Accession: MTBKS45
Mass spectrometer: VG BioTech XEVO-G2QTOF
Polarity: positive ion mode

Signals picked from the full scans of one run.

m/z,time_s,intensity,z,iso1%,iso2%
489.315,661,4.8e2,-,-,-
199.180,661,4.1e2,-,-,-
279.159,661,3.9e2,-,-,-
655.281,661,3.2e2,-,-,-
136.025,661,3.1e2,-,-,-
527.449,661,2.9e2,-,-,-
408.368,661,4.6e2,-,-,-
207.160,661,3.9e2,-,-,-
556.447,661,4.5e2,-,-,-
451.368,661,4.2e2,-,-,-
385.292,661,4.1e2,-,-,-
679.439,661,4.1e2,-,-,-
381.250,661,4.0e2,-,-,-
364.310,661,3.9e2,-,-,-
275.259,661,3.9e2,-,-,-
425.368,661,3.2e2,-,-,-
103.075,661,3.2e2,-,-,-
451.363,661,5.8e2,-,-,-
251.044,661,3.3e2,-,-,-
435.283,661,2.8e2,-,-,-
429.318,661,5.4e2,-,-,-
439.376,661,2.9e2,1,32,-
380.335,661,6.1e2,-,-,-
146.981,661,5.5e2,-,-,-
571.468,661,5.3e2,-,-,-
333.294,661,5.0e2,-,-,-
509.402,661,4.0e2,-,-,-
151.097,661,3.1e2,-,-,-
445.292,661,2.9e2,-,-,-
428.337,661,2.9e2,-,-,-
364.317,661,4.6e2,-,-,-
378.330,661,3.9e2,-,-,-
635.411,661,3.9e2,-,-,-
510.435,661,3.5e2,-,-,-
723.467,661,3.4e2,-,-,-
401.264,661,2.8e2,-,-,-
146.984,661,3.9e2,-,-,-
528.434,661,3.4e2,-,-,-
271.189,662,4.2e2,-,-,-
465.378,662,3.8e2,-,-,-
767.489,662,3.4e2,-,-,-
747.572,662,3.9e2,-,-,-
279.161,662,3.8e2,-,-,-
616.401,662,2.8e2,-,-,-
394.352,662,4.8e2,-,-,-
355.288,662,3.8e2,-,-,-
380.337,662,5.3e2,-,-,-
279.158,662,4.5e2,-,-,-
273.171,662,3.8e2,-,-,-
199.178,662,3.1e2,-,-,-
182.191,662,5.1e2,-,-,-
600.424,662,4.2e2,-,-,-
179.065,662,3.4e2,-,-,-
111.018,662,4.3e2,-,-,-
273.166,662,3.1e2,-,-,-
399.312,662,4.4e2,-,-,-
723.465,662,3.0e2,-,-,-
452.387,662,5.5e2,-,-,-
435.286,662,5.0e2,1,32,-
655.280,662,3.4e2,-,-,-
660.508,662,2.9e2,-,-,-
661.408,663,5.4e2,-,-,-
187.125,663,4.9e2,-,-,-
282.283,663,3.0e2,-,-,-
382.248,663,2.8e2,-,-,-
527.431,663,6.3e2,-,-,-
408.264,663,2.8e2,-,-,-
235.173,663,2.8e2,-,-,-
147.932,663,2.8e2,-,-,-
271.185,663,2.7e2,-,-,-
635.421,663,5.5e2,-,-,-
142.097,663,3.9e2,-,-,-
315.199,663,3.8e2,-,-,-
546.400,663,3.4e2,-,-,-
435.292,663,6.1e2,1,26,-
631.397,663,5.1e2,1,45,-
163.112,663,3.5e2,-,-,-
679.439,663,6.8e2,-,-,-
187.128,663,6.6e2,-,-,-
662.414,663,4.9e2,-,-,-
597.393,663,3.7e2,-,-,-
598.390,663,3.5e2,-,-,-
459.314,663,3.8e2,-,-,-
182.189,663,3.4e2,-,-,-
587.407,664,3.1e2,-,-,-
394.352,664,5.6e2,-,-,-
635.423,664,5.4e2,-,-,-
631.390,664,4.7e2,-,-,-
271.190,664,3.1e2,-,-,-
378.327,664,4.7e2,-,-,-
503.348,664,3.5e2,-,-,-
355.286,664,3.0e2,-,-,-
653.260,664,5.6e2,1,63,-
531.387,664,5.0e2,-,-,-
591.378,664,3.9e2,1,53,32
496.423,664,3.6e2,-,-,-
575.405,664,2.9e2,-,-,-
466.407,664,4.6e2,-,-,-
199.183,664,3.8e2,-,-,-
653.271,664,4.1e2,-,-,-
767.494,664,3.2e2,-,-,-
502.371,664,2.8e2,-,-,-
635.401,664,6.2e2,-,-,-
616.486,665,3.0e2,-,-,-
195.121,665,2.7e2,-,-,-
591.397,665,5.3e2,-,-,-
352.317,665,5.3e2,-,-,-
422.382,665,5.1e2,1,38,-
207.158,665,3.7e2,-,-,-
102.092,665,3.5e2,-,-,-
279.159,665,3.5e2,-,-,-
355.282,665,4.8e2,1,32,-
171.146,665,4.1e2,-,-,-
509.401,665,3.5e2,-,-,-
510.433,665,3.4e2,-,-,-
707.499,665,3.1e2,-,-,-
616.400,665,3.1e2,-,-,-
273.169,665,4.6e2,-,-,-
548.362,665,3.6e2,-,-,-
112.086,665,3.4e2,-,-,-
439.378,665,5.6e2,-,-,-
422.360,665,4.1e2,-,-,-
747.567,665,3.1e2,-,-,-
371.254,665,3.5e2,-,-,-
466.403,665,3.5e2,-,-,-
703.526,665,2.9e2,-,-,-
460.310,665,3.1e2,-,-,-
130.160,665,3.1e2,-,-,-
693.185,665,6.1e2,-,-,-
415.281,665,5.3e2,-,-,-
767.483,665,4.0e2,-,-,-
334.298,665,3.2e2,-,-,-
780.248,665,2.7e2,1,55,-
352.325,666,4.3e2,-,-,-
621.273,666,3.0e2,-,-,-
710.208,666,5.6e2,-,-,-
421.366,666,3.9e2,-,-,-
395.356,666,2.9e2,-,-,-
693.176,666,6.5e2,-,-,-
488.363,666,3.8e2,-,-,-
249.203,666,3.5e2,-,-,-
575.413,666,3.4e2,-,-,-
663.474,666,3.3e2,-,-,-
102.127,666,2.9e2,-,-,-
361.234,666,4.6e2,-,-,-
338.338,666,4.2e2,-,-,-
439.381,666,3.3e2,-,-,-
711.210,666,3.3e2,-,-,-
207.162,666,3.3e2,-,-,-
355.287,666,2.9e2,-,-,-
575.418,666,5.7e2,-,-,-
354.286,666,5.0e2,-,-,-
215.127,666,2.9e2,-,-,-
503.355,667,3.1e2,-,-,-
378.327,667,4.3e2,-,-,-
619.441,667,3.1e2,-,-,-
554.468,667,2.9e2,-,-,-
381.239,667,2.8e2,-,-,-
371.260,667,3.2e2,-,-,-
795.245,667,4.9e2,-,-,-
459.301,667,4.7e2,-,-,-
531.376,667,4.5e2,-,-,-
575.411,667,4.2e2,-,-,-
746.568,667,3.8e2,-,-,-
251.185,667,2.9e2,-,-,-
422.356,667,2.8e2,-,-,-
158.097,667,4.0e2,-,-,-
273.172,667,3.8e2,-,-,-
249.208,667,3.6e2,-,-,-
338.342,667,3.7e2,-,-,-
444.338,667,3.3e2,-,-,-
532.387,667,3.0e2,-,-,-
439.385,668,3.9e2,-,-,-
394.348,668,4.6e2,-,-,-
510.442,668,3.1e2,-,-,-
575.419,668,4.4e2,-,-,-
616.406,668,3.1e2,-,-,-
531.386,668,5.2e2,-,-,-
460.310,668,3.9e2,1,50,-
352.320,668,4.3e2,-,-,-
452.384,668,3.6e2,-,-,-
422.386,668,5.7e2,-,-,-
659.512,668,3.8e2,-,-,-
510.433,668,3.4e2,-,-,-
287.164,668,2.8e2,-,-,-
466.412,668,5.9e2,-,-,-
767.482,668,4.0e2,-,-,-
636.420,669,3.9e2,1,51,-
679.432,669,5.1e2,-,-,-
391.283,669,4.5e2,-,-,-
112.087,669,4.0e2,-,-,-
229.145,669,3.1e2,-,-,-
658.496,669,3.2e2,-,-,-
359.240,669,2.8e2,-,-,-
328.269,669,2.8e2,-,-,-
658.507,669,6.1e2,-,-,-
621.270,669,4.0e2,-,-,-
115.087,669,2.9e2,-,-,-
615.482,669,3.4e2,-,-,-
444.337,669,3.2e2,-,-,-
